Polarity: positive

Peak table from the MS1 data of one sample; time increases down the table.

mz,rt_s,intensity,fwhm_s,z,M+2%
674.649,1032,8.8e1,5,-,-
417.312,1032,8.3e1,10,-,-
583.604,1032,5.1e1,3,-,-
412.376,1032,4.5e1,4,-,-
431.323,1032,4.4e1,4,-,-
920.736,1032,4.2e1,5,-,-
229.142,1032,3.9e1,3,-,-
418.326,1032,3.3e1,4,-,-
527.432,1032,1.1e2,26,-,-
495.454,1032,9.8e1,10,-,-
595.591,1032,9.6e1,6,-,-
466.422,1032,9.6e1,11,-,-
407.334,1032,9.4e1,6,-,-
462.398,1032,7.5e1,2,-,-
726.627,1032,7.4e1,5,-,-
716.705,1032,5.6e1,15,-,-
215.126,1032,5.0e1,16,-,-
514.517,1032,3.4e1,5,-,-
581.578,1033,7.9e1,4,-,-
617.577,1033,7.4e1,7,-,-
623.635,1033,6.8e1,7,-,-
747.584,1033,5.8e1,4,-,-
706.721,1033,5.4e1,5,-,-
377.311,1033,4.3e1,6,-,-
705.688,1033,3.7e1,4,-,-
834.252,1033,3.6e1,6,-,-
558.479,1034,1.1e2,6,-,-
513.421,1034,1.1e2,5,1,-
703.573,1034,9.7e1,7,-,-
515.430,1034,9.1e1,6,-,-
502.420,1034,8.6e1,7,-,-
354.294,1034,5.9e1,4,-,-
661.640,1034,5.4e1,6,-,-
725.604,1034,5.3e1,5,-,-
555.560,1034,5.2e1,8,-,-
786.620,1034,4.8e1,4,-,-
800.649,1034,4.4e1,7,-,-
182.190,1034,4.1e1,10,-,-
459.351,1034,1.2e2,11,-,-
616.487,1034,1.2e2,6,-,-
650.650,1034,1.0e2,5,-,-
698.602,1034,1.0e2,8,-,-
422.366,1034,8.6e1,4,-,-
497.479,1034,5.7e1,4,-,-
382.327,1034,5.1e1,6,-,-
753.618,1034,5.0e1,5,-,-
718.711,1034,4.4e1,5,-,-
363.304,1034,3.9e1,5,-,-
528.552,1034,3.4e1,6,-,-
449.380,1035,1.2e2,28,-,-
518.459,1035,1.0e2,10,-,-
654.580,1035,9.6e1,4,-,-
443.336,1035,9.6e1,19,-,-
583.482,1035,9.5e1,11,-,-
644.609,1035,9.4e1,8,-,-
701.581,1035,8.9e1,5,-,-
685.588,1035,8.5e1,11,-,-
425.377,1035,8.5e1,27,-,-
554.456,1035,8.0e1,9,-,-
397.344,1035,6.5e1,5,-,-
426.394,1035,5.8e1,13,-,-
611.631,1035,4.9e1,3,-,-
384.343,1035,3.5e1,4,-,-
642.570,1035,1.1e2,4,-,-
714.591,1035,8.1e1,4,-,-
567.468,1035,7.0e1,4,-,-
229.140,1035,3.5e1,4,-,-
515.423,1036,1.1e2,5,-,-
380.329,1036,1.1e2,21,-,-
492.441,1036,1.0e2,17,-,-
612.190,1036,4.7e1,5,-,-
570.596,1036,3.8e1,4,-,-
559.482,1036,1.2e2,7,-,-
494.457,1036,1.2e2,15,-,-
610.625,1036,1.2e2,3,-,-
547.482,1036,1.1e2,10,-,-
553.540,1036,9.8e1,6,-,-
641.550,1036,8.6e1,5,-,-
490.431,1036,7.8e1,4,-,-
526.536,1036,7.6e1,8,-,-
704.679,1036,7.3e1,7,-,-
728.604,1036,7.2e1,5,-,-
688.533,1036,7.0e1,3,-,-
711.596,1036,6.5e1,5,-,-
472.368,1036,4.9e1,4,-,-
427.395,1036,4.3e1,11,-,-
327.253,1036,3.3e1,6,-,-
519.456,1037,1.2e2,22,-,-
598.516,1037,1.2e2,5,-,-
558.490,1037,1.0e2,7,-,-
697.582,1037,8.2e1,6,-,-
674.652,1037,8.0e1,4,-,-
652.667,1037,7.7e1,4,-,-
533.371,1037,7.0e1,13,-,-
367.317,1037,6.0e1,4,-,-
790.597,1037,5.6e1,5,-,-
433.352,1037,5.5e1,8,-,-
611.188,1037,4.8e1,4,-,-
406.339,1037,4.6e1,4,-,-
516.437,1037,8.6e1,23,-,-
